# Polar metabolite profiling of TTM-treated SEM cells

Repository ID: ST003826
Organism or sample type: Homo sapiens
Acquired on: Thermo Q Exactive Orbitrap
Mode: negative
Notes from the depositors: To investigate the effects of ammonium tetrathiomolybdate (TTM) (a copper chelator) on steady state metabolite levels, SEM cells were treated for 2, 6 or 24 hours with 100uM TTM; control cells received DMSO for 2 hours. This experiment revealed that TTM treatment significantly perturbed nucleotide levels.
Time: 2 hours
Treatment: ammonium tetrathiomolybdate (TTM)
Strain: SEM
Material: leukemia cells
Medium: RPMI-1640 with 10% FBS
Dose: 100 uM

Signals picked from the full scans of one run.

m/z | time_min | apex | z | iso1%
139.989 | 5.38 | 7.7e6 | - | -
139.989 | 5.75 | 7.1e6 | - | -
110.991 | 6.19 | 7.1e6 | - | -
87.885 | 6.30 | 6.3e6 | - | -
812.921 | 6.38 | 4.5e6 | 1 | 37
128.035 | 6.46 | 8.1e6 | - | -
75.009 | 6.50 | 8.3e6 | - | -
335.042 | 6.50 | 5.9e6 | 1 | 14
111.008 | 6.50 | 4.8e6 | - | -
163.024 | 6.52 | 9.1e6 | - | -
287.040 | 6.52 | 4.5e6 | 1 | 14
435.058 | 6.54 | 4.4e6 | - | -
128.035 | 6.56 | 3.2e7 | 1 | 5
173.009 | 6.57 | 8.9e7 | 1 | 7
263.040 | 6.57 | 2.0e7 | 1 | 11
111.008 | 6.57 | 6.9e6 | 1 | 7
317.051 | 6.57 | 5.2e6 | 1 | 15
301.056 | 6.57 | 4.0e6 | - | -
364.990 | 6.59 | 1.9e8 | 1 | 16
119.035 | 6.59 | 1.2e7 | 1 | 7
273.999 | 6.59 | 1.1e7 | 1 | 14
321.000 | 6.59 | 6.0e6 | 1 | 15
147.030 | 6.59 | 4.0e6 | - | -
258.061 | 6.61 | 5.1e6 | 1 | 15
119.035 | 6.63 | 1.5e7 | 1 | 5
152.035 | 6.63 | 1.3e7 | 1 | 8
193.035 | 6.63 | 9.7e6 | 1 | 7
201.040 | 6.63 | 5.0e6 | - | -
321.063 | 6.63 | 4.7e6 | - | -
291.052 | 6.63 | 4.1e6 | 1 | 10
177.040 | 6.63 | 4.0e6 | 1 | 10
335.061 | 6.65 | 6.1e7 | - | -
89.024 | 6.67 | 5.6e7 | 1 | 4
275.040 | 6.67 | 4.6e6 | - | -
153.996 | 6.71 | 9.6e7 | - | -
259.984 | 6.71 | 3.3e7 | - | -
258.984 | 6.71 | 2.4e7 | - | -
259.977 | 6.71 | 1.7e7 | - | -
426.937 | 6.71 | 1.0e7 | 1 | 19
336.065 | 6.71 | 8.5e6 | - | -
